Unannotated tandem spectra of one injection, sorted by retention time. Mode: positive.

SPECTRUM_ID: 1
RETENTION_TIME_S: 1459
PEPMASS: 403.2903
# mass/charge	rel_int
313.089	100
295.090	81
111.001	58
385.203	55
385.084	55
322.270	38
155.087	35
119.084	31
69.069	12
139.006	8

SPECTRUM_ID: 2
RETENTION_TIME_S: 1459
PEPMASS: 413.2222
# mass/charge	rel_int
301.135	100
366.996	57
367.178	44
335.168	41
156.997	28
171.003	19
110.976	16
353.203	14
301.152	13

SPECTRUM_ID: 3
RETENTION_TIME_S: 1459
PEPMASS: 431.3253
# mass/charge	rel_int
431.326	100
344.256	21
199.112	16
98.983	6
170.990	4
142.125	3

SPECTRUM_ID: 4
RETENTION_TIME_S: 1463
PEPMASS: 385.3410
# mass/charge	rel_int
367.325	100
350.304	74
385.343	64
368.323	24
367.299	8
55.058	8
72.083	6
349.316	4
72.090	3
350.334	2

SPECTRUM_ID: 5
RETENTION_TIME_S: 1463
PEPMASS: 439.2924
# mass/charge	rel_int
439.295	100
344.251	20
344.263	14
185.094	9
147.081	6
209.047	5
79.062	1

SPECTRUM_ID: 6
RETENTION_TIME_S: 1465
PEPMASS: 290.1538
# mass/charge	rel_int
272.140	100
290.150	70
170.099	13
115.059	12
243.100	11
243.113	11
91.057	10
84.957	9
105.070	8
256.102	8
244.114	7
242.099	7
271.283	6
202.071	5
199.100	3
178.073	3
103.058	2

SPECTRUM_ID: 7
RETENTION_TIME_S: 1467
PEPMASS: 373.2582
# mass/charge	rel_int
268.996	100
252.961	52
357.065	50
73.049	43
267.004	39
250.982	26
283.045	20
207.024	15
267.991	13
357.086	13
75.045	12
192.987	10
224.929	9
266.984	9
74.049	9
248.991	8
287.010	8
249.991	7
251.955	6
356.109	5
140.918	5
147.068	5
133.011	5
95.050	4
209.036	4
121.100	4
251.977	4
131.059	3

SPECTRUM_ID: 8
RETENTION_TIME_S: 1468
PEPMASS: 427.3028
# mass/charge	rel_int
355.251	100
149.018	32
409.362	13

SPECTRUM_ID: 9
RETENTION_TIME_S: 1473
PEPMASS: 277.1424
# mass/charge	rel_int
235.177	100
235.159	43
194.863	39
149.025	39
152.062	28
84.963	21
149.129	17
56.967	14
179.099	12
179.112	12
143.069	11
55.939	10
131.085	5
93.063	4

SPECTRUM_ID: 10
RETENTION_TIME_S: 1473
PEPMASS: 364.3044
# mass/charge	rel_int
364.303	100
347.286	57
293.236	32
72.083	22
347.266	21
149.016	18
106.070	15
86.093	10
113.028	8
91.047	4

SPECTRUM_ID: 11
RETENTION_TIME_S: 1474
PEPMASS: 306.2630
# mass/charge	rel_int
73.066	100
55.056	55
145.124	13
98.973	12
223.879	11
84.963	9
171.134	6
144.866	6
168.980	3
146.864	3
144.985	3
84.954	2

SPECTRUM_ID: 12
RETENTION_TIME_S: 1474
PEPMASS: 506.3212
# mass/charge	rel_int
234.149	100
86.097	52
375.225	48
245.178	43
191.140	32
161.129	29
262.146	27
450.202	23
189.126	23
258.081	12
488.306	8
103.056	6
377.257	5
191.150	5
175.112	5
149.097	5
318.146	3
290.123	3

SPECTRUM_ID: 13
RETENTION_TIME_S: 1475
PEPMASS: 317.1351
# mass/charge	rel_int
317.133	100
118.920	49
136.932	19
109.105	17
84.963	15
151.042	14
117.068	12
79.056	10
223.071	8
211.067	8
69.069	5

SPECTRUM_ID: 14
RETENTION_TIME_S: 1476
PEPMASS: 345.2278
# mass/charge	rel_int
281.210	100
109.100	78
328.089	76
169.086	62
263.197	53
140.916	53
281.160	20
235.207	18
55.020	18
81.069	11
263.220	10
69.069	5

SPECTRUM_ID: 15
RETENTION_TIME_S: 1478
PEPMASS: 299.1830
# mass/charge	rel_int
283.048	100
299.184	80
250.988	23
281.047	19
209.027	13
109.096	9
207.025	8
205.016	8
267.002	5
79.056	3
73.046	2

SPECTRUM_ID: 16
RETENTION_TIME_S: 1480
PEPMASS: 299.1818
# mass/charge	rel_int
299.185	100
283.051	95
250.990	32
267.006	23
250.975	20
281.053	16
207.020	16
156.899	15
267.026	14
193.002	10
57.073	9
265.029	9
91.056	8
147.115	7
77.039	6
209.030	6
197.914	6
194.978	6
181.001	5
84.961	5
136.932	5
73.047	5
123.118	5
67.055	4
57.940	4
204.994	4
193.986	4
192.989	4

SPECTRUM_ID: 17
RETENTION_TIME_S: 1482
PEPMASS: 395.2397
# mass/charge	rel_int
395.240	100
335.217	100
235.131	21
193.007	14
377.224	9
317.217	8
139.964	6
335.238	5
128.986	4

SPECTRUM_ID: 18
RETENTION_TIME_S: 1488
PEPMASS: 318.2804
# mass/charge	rel_int
318.281	100
282.266	61
114.075	11
282.242	10
230.243	9
282.255	8
274.283	7
256.251	7
148.962	5
72.939	5
98.959	4
274.262	2

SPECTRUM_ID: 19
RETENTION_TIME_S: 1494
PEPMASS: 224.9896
# mass/charge	rel_int
192.998	100
209.027	83
135.009	34
166.982	16
73.045	13
167.076	10
162.952	9
104.968	8
101.953	7
192.973	7
79.058	4
191.001	3
164.979	3

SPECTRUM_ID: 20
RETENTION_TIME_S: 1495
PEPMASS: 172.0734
# mass/charge	rel_int
72.938	100
112.954	70
71.930	70
89.941	64
84.961	28
55.935	22
71.089	17
57.073	15
89.903	13
84.046	9
157.089	8
57.937	8
89.915	3
56.053	3

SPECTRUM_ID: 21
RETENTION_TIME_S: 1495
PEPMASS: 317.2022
# mass/charge	rel_int
199.140	100
281.254	99
256.252	57
202.904	45
185.133	43
113.076	42
143.086	38
199.153	33
84.962	33
169.100	31
89.941	22
201.163	22
177.090	21
72.941	20
140.897	19
112.896	17
281.276	13
156.890	10

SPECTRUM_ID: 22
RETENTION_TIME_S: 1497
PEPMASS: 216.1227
# mass/charge	rel_int
198.116	100
216.119	91
126.092	47
71.052	24
155.080	13
74.934	9
92.896	8
70.070	7
84.084	4
69.057	2

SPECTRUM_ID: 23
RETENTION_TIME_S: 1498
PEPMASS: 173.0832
# mass/charge	rel_int
90.904	100
131.929	47
72.937	20
173.081	18
88.014	12
55.937	8
128.947	6
71.062	6
76.026	5
71.931	5
71.953	5
103.033	4
90.982	4
62.986	3
84.960	3

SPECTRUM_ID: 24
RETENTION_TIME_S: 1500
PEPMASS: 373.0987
# mass/charge	rel_int
268.998	100
357.066	82
252.965	31
73.051	28
268.977	20
267.020	14
250.988	14
98.986	13
266.995	13
224.932	12
268.001	10
355.072	10
178.967	9
283.040	9
267.010	9
250.943	8
250.973	8
224.947	8
192.976	7
251.971	6
207.001	5
75.046	5
250.955	3
250.000	3
180.958	2
149.063	2

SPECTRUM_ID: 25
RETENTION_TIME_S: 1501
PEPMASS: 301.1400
# mass/charge	rel_int
240.232	100
95.086	63
91.058	62
135.108	38
135.081	19
121.097	18

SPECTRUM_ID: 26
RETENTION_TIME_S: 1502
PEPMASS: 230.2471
# mass/charge	rel_int
230.245	100
69.037	12
212.241	12
143.004	9
212.091	8
57.072	7
71.093	5
140.107	4
91.053	3
81.039	3
70.064	3
62.065	1

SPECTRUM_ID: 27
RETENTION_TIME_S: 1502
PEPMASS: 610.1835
# mass/charge	rel_int
355.072	100
281.050	37
221.082	33
266.999	25
267.011	16
400.980	14
415.038	13
147.067	13
326.972	10
400.995	8
73.050	7
489.047	6
250.967	6
265.004	5

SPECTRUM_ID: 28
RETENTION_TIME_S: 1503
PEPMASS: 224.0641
# mass/charge	rel_int
208.031	100
192.002	100
118.915	18
190.999	15
190.026	14
134.012	13
163.970	13
207.023	10
172.856	9
137.965	8
133.926	7
119.995	6
165.981	5
73.045	5
163.935	5
160.951	5
136.935	5
74.931	4
154.899	4
75.026	2

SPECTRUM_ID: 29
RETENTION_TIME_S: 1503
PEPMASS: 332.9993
# mass/charge	rel_int
98.984	100
176.994	29
80.971	10
100.991	6
107.085	3

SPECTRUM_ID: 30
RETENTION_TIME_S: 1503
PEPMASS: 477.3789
# mass/charge	rel_int
102.129	100
376.260	69
431.177	17
74.100	5

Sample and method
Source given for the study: vinegar
Acquired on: Agilent 5977B,  TripleTOF5600
Sample: material: commercial vinegar
Title: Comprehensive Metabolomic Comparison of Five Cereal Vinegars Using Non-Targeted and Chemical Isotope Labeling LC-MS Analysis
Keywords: GC-MS, LC-MS
